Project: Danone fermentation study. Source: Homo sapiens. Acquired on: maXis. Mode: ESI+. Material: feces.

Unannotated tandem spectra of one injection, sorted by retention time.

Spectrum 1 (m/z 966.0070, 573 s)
159.0259 4
227.0395 10
363.0648 3
893.9714 3
930.9811 3
931.4857 5
932.0010 100
932.3703 4
932.5032 93
933.0059 54
933.1230 4
933.5087 25
934.0052 9
961.5378 3

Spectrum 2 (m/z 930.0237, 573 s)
389.3978 26
447.4635 26
505.5302 36
563.5924 38
621.6573 48
622.6682 22
679.7239 34
737.7840 36
738.7863 22
792.8957 49
795.8464 33
796.8495 21
853.9213 21
930.0269 100

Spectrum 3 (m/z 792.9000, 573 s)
184.9594 3
227.0384 6
337.2345 2
421.0432 3
489.0575 2
629.3476 2
739.8181 2
757.8264 3
768.8220 2
788.8440 2
789.1704 2
790.8766 3
791.1733 3
792.8997 100

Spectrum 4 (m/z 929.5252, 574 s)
99.1185 16
227.0395 18
387.3754 12
447.4628 24
505.5305 18
563.5869 23
619.6428 15
621.6521 38
679.7169 21
737.7839 21
792.9023 49
795.8428 20
853.8990 17
929.5220 100

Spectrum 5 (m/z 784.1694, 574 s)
101.1077 2
227.0416 6
325.6742 2
563.5945 3
679.7054 3
764.4857 12
764.8180 15
765.1534 10
765.4969 5
781.5027 3
781.8226 4
782.1796 7
782.5176 7
784.1738 100

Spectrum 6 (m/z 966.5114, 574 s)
227.0373 7
337.2375 5
338.2364 4
930.9994 6
931.4893 3
932.0004 80
932.3975 6
932.5046 100
933.0085 43
933.5062 22
934.0134 7
962.5428 4
963.0396 4
966.5187 5

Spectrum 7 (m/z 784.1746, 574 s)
101.1106 3
117.1364 4
325.3474 3
467.4945 3
679.7174 3
764.4764 9
764.8241 10
765.1555 4
780.8265 3
781.5067 3
781.8597 3
782.1815 5
782.5167 9
784.1738 100

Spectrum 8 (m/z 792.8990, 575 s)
159.0281 8
184.9623 6
227.0381 20
489.0531 6
547.0561 6
747.7791 5
756.7903 6
756.8204 6
757.8304 8
770.4848 6
789.1679 7
789.8369 10
790.2089 7
792.9020 100

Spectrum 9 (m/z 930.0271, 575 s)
117.1378 33
331.3370 27
389.4001 31
447.4641 40
505.5275 40
563.5936 28
621.6536 59
679.7209 56
680.7296 23
737.7776 30
792.9097 25
795.8452 28
853.9268 34
930.0314 100

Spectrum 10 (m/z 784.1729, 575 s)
364.0545 4
496.5224 3
737.7788 3
764.4836 7
764.8240 10
765.1533 5
765.4933 4
780.7728 3
781.5311 4
781.8380 9
781.8776 4
782.1727 4
782.5209 6
784.1723 100

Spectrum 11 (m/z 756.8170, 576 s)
159.0233 4
217.0091 3
227.0378 12
243.7701 4
353.0385 4
409.4252 4
694.8392 6
752.7892 5
753.7903 4
753.8361 5
753.9075 9
754.3295 8
754.8224 10
756.8179 100

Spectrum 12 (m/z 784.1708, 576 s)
87.0787 2
227.0395 2
244.0352 2
496.5162 3
526.0480 3
563.5867 2
764.4832 4
764.8096 6
765.1482 3
781.8033 3
781.8421 5
781.8961 3
782.1857 8
784.1714 100

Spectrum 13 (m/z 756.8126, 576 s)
227.0404 4
273.2835 3
322.3322 3
471.4737 4
476.4562 5
705.7493 4
733.7772 4
753.7845 6
753.8214 6
753.8902 7
754.3452 4
754.8139 9
754.9142 4
756.8162 100

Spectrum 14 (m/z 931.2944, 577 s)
87.0610 4
99.0998 4
226.9948 5
389.3241 3
792.7476 9
793.7448 5
907.7767 7
908.2877 9
908.7957 5
909.2845 4
928.3269 7
928.8254 7
929.3340 16
931.2971 100

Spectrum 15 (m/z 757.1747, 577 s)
87.0591 4
157.1348 5
226.9935 5
352.8686 4
409.3450 4
447.3767 4
488.9601 4
685.6478 6
753.7696 11
754.1538 4
754.6586 5
754.7417 9
755.6649 6
757.1753 100

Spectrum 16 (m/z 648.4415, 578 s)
87.0456 3
337.1049 77
338.1081 11
628.0692 4
628.4122 3
628.7611 30
629.0994 34
629.4344 17
629.7648 8
645.4528 4
645.4996 3
646.4347 5
646.9258 6
648.4435 100

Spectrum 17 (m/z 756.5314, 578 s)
101.0975 4
115.1131 5
117.0893 4
216.9187 5
467.3025 4
628.7421 3
753.0181 6
753.5150 9
753.6287 5
753.7825 4
754.0164 5
754.0543 4
754.5607 7
756.5292 100

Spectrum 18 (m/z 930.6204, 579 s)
87.0454 3
226.9534 2
563.3686 2
792.6020 7
793.6016 5
878.5876 2
901.5973 2
907.6198 8
908.1159 6
908.6241 4
909.1254 2
928.1425 6
928.6459 7
930.6215 100

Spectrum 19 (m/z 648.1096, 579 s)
226.9566 2
337.1056 51
338.1107 7
361.2202 2
467.3234 2
628.7542 11
629.0977 12
629.4362 7
629.7689 2
645.4406 3
645.5024 4
646.4492 2
646.5212 3
648.1068 100

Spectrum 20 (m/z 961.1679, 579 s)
226.9538 4
337.1064 5
792.5955 7
930.6205 18
931.1278 24
931.6309 21
932.1384 21
932.6448 12
958.1915 9
958.6173 4
959.1943 7
959.5630 3
959.6577 42
961.1684 100

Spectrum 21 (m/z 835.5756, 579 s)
158.9638 11
226.9513 27
273.1846 7
362.9293 10
409.2590 7
430.9134 11
438.2890 8
496.3399 8
783.5380 15
783.8658 11
784.2036 7
784.5504 9
833.5960 7
835.5776 100

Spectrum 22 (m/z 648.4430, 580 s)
117.0921 2
226.9515 2
305.8721 3
325.2204 2
337.1055 31
338.1104 4
408.2551 2
628.4158 3
628.7654 6
629.0993 8
629.7702 3
646.4526 2
646.7805 3
648.4431 100

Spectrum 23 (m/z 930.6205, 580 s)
87.0462 2
226.9551 3
792.5999 5
793.5992 3
879.1068 2
880.2653 1
885.6468 1
907.6204 7
908.1132 9
908.6170 6
909.1136 4
928.1419 8
928.6411 10
930.6207 100

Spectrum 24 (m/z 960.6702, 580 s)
226.9536 4
329.1976 2
337.1010 3
792.6058 2
930.6207 8
931.1262 9
931.6519 14
932.1365 8
932.6442 4
957.6082 2
957.9919 3
958.1855 3
958.6747 4
960.6643 100

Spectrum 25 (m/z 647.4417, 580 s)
117.0972 3
215.1461 4
337.1049 54
338.1079 5
361.2362 7
389.2531 3
505.3317 4
600.4534 3
621.4133 4
628.7589 11
629.0900 9
644.4965 4
645.5079 7
647.4374 100

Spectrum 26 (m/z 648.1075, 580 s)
117.0915 1
175.1320 2
186.1250 1
247.8302 1
337.1053 17
338.1075 1
467.3097 1
628.0794 2
628.7590 2
629.0938 3
629.4312 1
645.5004 2
646.4306 3
648.1097 100

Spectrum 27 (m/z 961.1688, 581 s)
226.9551 2
389.2474 3
563.3826 2
930.6149 9
931.1264 8
931.6365 7
932.1396 5
932.6313 4
957.6545 3
958.1935 6
958.6949 4
959.1865 2
959.6589 25
961.1685 100

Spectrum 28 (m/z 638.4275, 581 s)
99.0806 8
115.0759 9
117.0915 12
158.9664 8
186.1227 9
226.9509 19
244.1691 9
305.8768 10
362.9274 14
380.2410 13
430.9099 9
447.2974 9
525.3537 8
638.4302 100

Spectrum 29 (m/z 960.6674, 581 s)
226.9508 2
337.0989 1
447.2969 1
679.4688 1
795.5353 1
930.6212 6
931.1210 4
931.6425 2
932.1409 1
932.6351 1
958.1890 3
958.4651 1
958.6857 3
960.6681 100

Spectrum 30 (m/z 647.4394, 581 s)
186.1292 5
247.8301 5
305.8740 6
313.1955 5
337.1042 43
338.1112 4
389.2546 5
445.2780 5
447.2953 6
505.3315 11
563.3846 4
621.4117 7
628.7656 5
647.4390 100

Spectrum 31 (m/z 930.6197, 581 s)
87.0455 3
226.9517 4
792.5904 2
885.1127 2
885.6343 2
907.6187 9
908.1203 11
908.6197 6
909.1116 2
909.6402 2
927.6232 2
928.1417 3
928.6388 5
930.6217 100

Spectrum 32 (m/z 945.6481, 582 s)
117.0886 3
186.1261 4
226.9534 7
331.2016 3
371.2483 4
621.4274 6
736.4848 4
880.2287 3
893.6259 3
922.6407 8
923.1456 6
943.1512 4
943.6615 7
945.6432 100

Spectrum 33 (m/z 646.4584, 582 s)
117.0915 32
186.1234 16
247.8257 13
267.1768 20
286.8586 20
305.8684 14
337.1088 100
445.2816 15
447.2922 25
448.2956 18
496.8353 13
505.3379 19
621.4241 24
646.4578 19

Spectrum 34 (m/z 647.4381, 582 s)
117.0906 4
215.1461 5
247.8279 5
267.1777 8
337.1037 28
338.1084 3
363.9161 4
389.2525 3
505.3291 6
563.3793 4
621.4061 4
629.0980 5
640.7869 4
647.4395 100

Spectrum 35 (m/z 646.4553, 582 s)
117.0948 20
157.1229 19
215.1446 15
247.8320 22
305.8726 23
325.2197 18
337.1058 100
351.2171 14
380.2462 19
505.3322 27
554.3745 21
561.3574 17
619.3937 15
621.4258 19

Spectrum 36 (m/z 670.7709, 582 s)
158.9622 10
226.9518 13
311.2962 7
365.1364 6
647.4372 17
647.7695 14
648.0414 9
648.1069 78
648.4415 100
648.7825 58
649.1140 39
649.4406 13
667.4512 8
667.7910 7

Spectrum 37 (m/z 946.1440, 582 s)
200.9537 3
226.9473 4
233.1714 4
244.1618 3
365.1391 4
679.4622 7
894.6215 4
922.6403 6
923.1342 6
923.1724 5
943.1555 3
943.6660 7
944.1910 4
946.1426 100

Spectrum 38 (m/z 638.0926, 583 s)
158.9647 12
226.9501 38
325.1938 7
362.9180 8
371.2422 7
380.7456 7
430.9129 6
447.2922 7
468.3153 6
505.3301 7
622.7730 7
623.0932 7
634.4266 7
638.0939 100

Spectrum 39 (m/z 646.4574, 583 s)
117.0905 39
186.1246 42
215.1457 41
226.9498 28
247.8264 31
267.1776 37
325.2137 33
337.1041 100
363.9136 30
389.2529 60
467.3044 29
505.3376 39
621.4181 40
646.4518 53

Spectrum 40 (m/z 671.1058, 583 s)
226.9526 9
365.1242 3
647.4352 14
648.1069 100
648.2926 4
648.4406 73
648.5339 3
648.7776 59
649.1144 32
649.4373 7
667.7739 6
668.4478 5
669.4265 24
669.5098 9

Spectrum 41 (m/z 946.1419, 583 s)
99.0824 3
117.0905 9
175.1317 6
226.9513 7
244.1670 5
389.2603 4
621.4117 7
679.4655 5
737.5067 4
853.5760 4
923.1384 8
943.6495 9
944.5616 4
946.1449 100

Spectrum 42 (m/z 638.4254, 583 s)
81.0317 19
99.0801 16
158.9636 21
206.1403 11
226.9535 22
233.1754 14
305.8714 11
362.9251 16
380.2431 12
389.2514 14
409.2688 23
447.2937 15
467.8167 14
638.4272 100

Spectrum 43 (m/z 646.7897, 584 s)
117.0899 31
186.1243 68
247.8322 45
267.1783 42
273.1843 23
325.2196 33
337.1054 100
389.2488 22
409.2658 24
447.3043 29
467.3077 27
496.3315 25
505.3376 33
621.4125 38

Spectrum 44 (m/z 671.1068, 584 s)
226.9516 10
647.4324 5
647.7746 6
648.0258 6
648.1104 89
648.4416 100
648.6873 4
648.7753 69
649.1126 19
649.4407 12
649.7762 4
667.7903 7
669.4247 29
669.5203 4

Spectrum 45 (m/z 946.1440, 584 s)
87.0450 6
226.9499 6
389.2512 4
429.2800 6
447.2914 6
679.4636 9
737.4957 8
795.5312 5
922.6299 10
923.1473 10
923.6272 5
943.7014 5
943.7591 5
946.1423 100

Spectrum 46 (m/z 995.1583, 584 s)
158.9641 11
226.9543 18
337.1069 24
420.8839 7
648.4446 5
959.6083 5
959.6613 7
960.1610 9
960.5681 5
960.6608 97
961.1694 100
961.6730 54
962.1581 25
962.6600 6

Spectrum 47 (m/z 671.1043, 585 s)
226.9584 3
647.4439 5
647.7691 6
648.1105 97
648.4418 100
648.6367 3
648.7803 58
649.1111 23
649.4541 7
649.7885 5
669.4314 21
669.5039 5

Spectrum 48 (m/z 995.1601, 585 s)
158.9636 5
226.9524 11
337.1028 8
430.9220 4
685.4327 4
959.6440 10
960.1596 10
960.6667 97
961.1661 100
961.6730 68
961.9709 4
962.1677 19
962.6777 11
995.1602 7

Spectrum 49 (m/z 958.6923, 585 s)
117.0904 35
503.3082 16
505.3416 27
563.3769 34
621.4184 31
622.4172 22
679.4592 44
737.4997 28
795.5494 27
853.5751 21
911.6296 27
930.6299 17
957.1553 15
958.6911 100

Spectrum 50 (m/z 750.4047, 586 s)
226.9493 5
487.1768 4
693.3549 12
694.3364 5
695.3420 6
709.3820 100
710.2936 3
710.3842 45
711.3799 41
712.3849 15
713.3979 4
725.1707 3
747.4902 7
748.5037 5

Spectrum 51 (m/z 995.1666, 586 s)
158.9642 5
226.9538 10
337.1050 10
685.4336 4
959.6359 9
960.1482 12
960.6625 79
961.1658 100
961.6697 60
962.1721 25
962.6043 4
962.6676 10
963.1696 3
995.1788 4

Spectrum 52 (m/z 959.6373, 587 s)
117.0914 5
226.9493 9
389.2548 7
621.4139 10
679.4603 9
735.4860 5
795.5505 5
853.5984 5
936.6326 7
937.1478 5
957.1680 6
957.6693 11
958.0092 6
959.6437 100

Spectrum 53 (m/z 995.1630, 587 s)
226.9493 11
337.1073 8
362.9259 4
959.6372 13
960.1434 11
960.5766 5
960.6664 100
961.1658 99
961.6685 72
962.1650 30
962.6737 9
963.1694 6
991.1544 4
995.1613 5

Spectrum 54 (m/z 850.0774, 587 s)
158.9641 7
226.9523 16
815.5588 6
826.5687 11
827.0737 6
827.5823 10
846.5759 14
846.6217 5
847.0866 8
847.2403 10
847.5929 10
848.2589 5
848.5652 13
850.0771 100

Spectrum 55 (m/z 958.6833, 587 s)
226.9522 12
389.2604 12
447.2923 11
505.3416 12
563.3730 13
621.4167 16
679.4586 16
737.5063 21
853.5874 11
936.6218 23
937.1443 22
937.6410 12
957.1573 26
958.6869 100

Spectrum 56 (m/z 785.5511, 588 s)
783.1855 4
783.5371 67
783.8729 100
785.5477 9

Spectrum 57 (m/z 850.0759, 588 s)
158.9655 7
226.9527 24
270.9944 8
783.5378 10
783.8971 7
819.0407 8
826.5747 10
827.0735 20
827.5593 12
846.5861 8
847.0983 10
847.2462 7
847.6113 13
850.0805 100

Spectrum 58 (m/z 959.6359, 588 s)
226.9491 4
389.2479 3
505.3253 2
563.3764 3
737.4998 3
795.5509 5
911.6272 3
936.6339 8
937.1320 9
937.6395 6
956.6697 2
957.1636 6
957.6647 8
959.6400 100

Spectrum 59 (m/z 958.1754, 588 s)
215.1519 18
226.9493 32
447.2918 23
505.3362 22
621.4203 19
679.4584 37
737.5093 28
795.5443 46
853.5844 19
854.5887 19
936.6332 44
937.1443 43
937.6413 30
958.1812 100

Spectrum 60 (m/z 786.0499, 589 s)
783.1902 4
783.5383 70
783.8722 100
784.2075 73
784.5424 38
786.0477 8

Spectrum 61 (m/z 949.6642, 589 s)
117.0902 27
175.1373 22
244.1637 33
302.2086 29
331.2320 20
389.2502 24
505.3260 21
679.4548 23
737.5004 27
880.6407 22
945.6332 63
946.1375 100
946.6383 41
947.1489 28

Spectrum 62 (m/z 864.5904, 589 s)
226.9510 14
841.5764 22
841.9190 56
842.2540 33
842.5740 12
842.9305 13
860.2469 16
860.5776 33
860.9154 45
861.2567 24
861.5826 25
861.9227 14
862.2612 10
864.5975 100

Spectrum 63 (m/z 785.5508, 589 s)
782.2288 3
783.1917 4
783.5402 74
783.8742 100
785.5524 9

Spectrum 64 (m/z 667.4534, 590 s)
158.9622 13
226.9525 30
362.9268 6
430.9091 6
647.4243 4
647.7620 5
648.1094 100
648.1749 4
648.4422 83
648.7761 51
649.1168 20
664.6208 4
665.5560 6
667.4540 46

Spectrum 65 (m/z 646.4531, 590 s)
117.0914 31
247.8306 47
331.2178 28
337.1064 100
389.2496 32
409.2647 29
438.2917 34
447.2881 45
467.3121 28
467.8140 31
496.3275 26
563.3755 41
621.4231 26
646.4484 57

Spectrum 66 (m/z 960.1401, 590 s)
226.9511 2
621.4178 2
679.4662 2
737.4971 2
853.5775 2
931.1192 2
936.6379 8
937.1381 7
937.6387 3
957.1697 6
957.6671 10
957.9963 2
958.1837 13
960.1436 100

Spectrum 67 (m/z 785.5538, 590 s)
782.2194 3
783.5415 90
783.8756 100
785.5467 12

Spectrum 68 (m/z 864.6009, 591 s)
158.9662 9
226.9528 22
783.5278 10
783.8616 9
841.5865 24
841.9046 27
842.2510 23
842.5863 31
842.9270 9
860.5793 30
860.9332 26
861.2635 27
861.5898 46
864.5964 100

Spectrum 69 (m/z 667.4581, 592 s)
158.9641 5
226.9515 16
247.8215 2
267.1812 4
311.2947 3
362.9260 4
430.9101 5
648.1115 28
648.4427 20
648.7769 11
649.1130 8
649.4363 2
661.9048 2
667.4577 100

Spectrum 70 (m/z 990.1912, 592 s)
158.9635 5
226.9475 13
952.7354 3
959.6364 11
960.1384 18
960.6667 29
961.1718 23
961.6697 6
962.1699 5
987.1651 4
987.2024 4
987.7169 3
988.6769 31
990.1885 100

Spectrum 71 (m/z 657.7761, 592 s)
117.0903 14
213.1116 8
214.1363 7
216.9315 18
226.9509 18
273.1819 8
284.8232 7
373.2328 10
420.8878 9
654.5198 10
654.9377 9
655.5015 8
656.0338 13
657.7739 100

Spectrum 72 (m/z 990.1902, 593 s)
226.9522 9
959.6487 13
960.1475 12
960.6616 19
961.1784 16
961.6644 8
962.1933 2
986.6968 4
987.2252 4
987.5217 2
987.7037 4
988.2178 4
988.6815 39
990.1899 100

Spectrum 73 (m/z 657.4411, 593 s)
90.9761 8
216.9185 8
226.9528 14
244.1603 8
247.8278 10
352.8926 8
420.8814 15
618.8327 7
636.9352 12
642.4444 7
654.1150 13
654.5324 12
655.5427 8
657.4436 100

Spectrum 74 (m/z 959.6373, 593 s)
87.0464 3
216.9240 2
226.9528 5
719.4956 2
853.5943 2
931.1282 2
936.6330 16
937.1506 9
937.6364 4
957.1665 4
957.2643 2
957.6703 5
957.7328 2
959.6426 100

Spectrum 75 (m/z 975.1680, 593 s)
158.9653 11
216.9198 7
226.9512 35
362.9302 18
430.9150 10
498.9083 7
566.9034 7
702.8774 8
838.6351 22
951.6624 16
971.6063 6
972.2093 9
973.6503 8
975.1708 100

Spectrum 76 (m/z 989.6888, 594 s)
158.9629 2
362.9303 2
430.9255 2
902.6299 3
959.6354 6
960.1472 4
960.6652 9
961.1540 7
962.1765 3
986.2056 2
986.7036 2
987.2037 3
987.7322 8
989.6940 100

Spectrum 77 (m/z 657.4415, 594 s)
226.9481 7
247.8279 6
409.2719 6
447.3091 6
467.8209 6
495.3190 9
503.3198 8
612.4198 6
633.6667 6
637.1958 9
637.4274 6
653.7668 6
655.5004 6
657.4415 100

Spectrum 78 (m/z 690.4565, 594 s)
216.9206 19
352.8965 8
420.8954 8
666.7886 31
667.1135 29
667.3442 10
667.4606 100
667.7946 99
668.1270 43
668.3639 9
668.4639 31
687.5006 17
687.6368 9
688.5636 8

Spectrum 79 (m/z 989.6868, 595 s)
226.9485 3
583.8742 1
621.4079 1
959.6464 2
960.1401 5
960.6584 3
961.1604 5
961.6441 1
969.6755 1
986.1972 3
987.2104 4
987.6041 1
987.7180 3
989.6879 100

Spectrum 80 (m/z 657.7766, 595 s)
81.0309 13
158.9672 7
226.9499 9
247.8322 7
248.1676 7
267.1797 9
380.2444 7
420.8842 10
467.3089 7
496.3371 10
525.3521 7
612.4211 7
637.4332 8
657.7791 100

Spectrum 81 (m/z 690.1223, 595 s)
158.9637 13
226.9479 12
666.7845 22
667.1319 12
667.4581 100
667.5956 17
667.7904 84
668.1235 60
668.4541 16
668.7937 14
686.4476 23
687.1136 10
687.1417 10
688.5347 11

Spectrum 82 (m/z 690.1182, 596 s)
226.9512 4
666.7911 6
667.1151 13
667.4562 100
667.7883 70
668.1265 37
668.4587 33
668.7899 10
686.4386 6
686.4908 5
686.7755 4
687.4473 4
687.5135 5
688.5503 4

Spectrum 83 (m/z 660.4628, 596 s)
87.0457 11
215.1484 12
233.1703 13
267.1748 13
273.1902 12
389.2461 8
438.2856 13
467.3071 9
496.3221 8
657.4363 94
657.7764 100
658.1105 81
658.4429 27
658.7766 8

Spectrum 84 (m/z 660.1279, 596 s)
117.0904 11
175.1304 8
226.9527 15
380.2431 7
409.2749 19
467.8058 11
505.3404 10
621.4169 10
657.1050 8
657.4387 87
657.7744 100
658.1056 57
658.3918 7
658.4400 28

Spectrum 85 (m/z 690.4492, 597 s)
158.9612 5
226.9542 8
666.7814 11
667.1161 8
667.4554 100
667.7894 84
668.1242 54
668.4565 31
668.7932 16
687.1349 6
687.4537 6

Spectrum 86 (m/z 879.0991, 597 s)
226.9483 18
289.1306 8
496.8421 13
807.6111 10
841.8274 9
855.6000 8
856.5957 12
860.9059 15
861.2452 12
866.6021 9
875.0934 12
877.1149 10
877.5831 9
879.0961 100

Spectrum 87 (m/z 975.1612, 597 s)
158.9658 16
216.9271 10
226.9515 48
362.9274 21
430.9090 21
566.8842 10
702.8557 13
838.6351 26
839.6301 9
951.6727 12
972.1928 10
972.7362 10
973.1703 15
975.1668 100

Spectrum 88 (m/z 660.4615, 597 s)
81.0315 16
99.0787 14
117.0916 11
247.8231 9
248.1675 13
267.1789 12
302.2094 8
438.2884 22
447.2885 8
496.3412 9
657.4378 74
657.7734 100
658.1132 50
658.4390 27

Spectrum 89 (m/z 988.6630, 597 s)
216.9219 6
226.9516 16
447.2921 6
503.3193 7
505.3372 8
563.3693 7
621.4239 8
679.4679 8
795.5541 7
959.6454 9
966.1591 12
986.6438 11
986.6820 12
988.6718 100

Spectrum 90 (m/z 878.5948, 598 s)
200.9553 13
226.9501 22
237.1481 8
525.3559 9
783.8798 8
807.6227 11
844.0627 11
844.5518 10
860.2428 12
860.9371 7
861.2702 11
874.5955 14
875.9236 10
878.5992 100

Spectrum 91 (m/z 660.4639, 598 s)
81.0325 14
99.0816 14
117.0918 19
226.9538 17
247.8333 25
267.1769 19
380.2436 16
409.2638 24
438.7873 18
467.3141 20
657.4434 100
657.7766 90
658.1086 60
658.4423 15
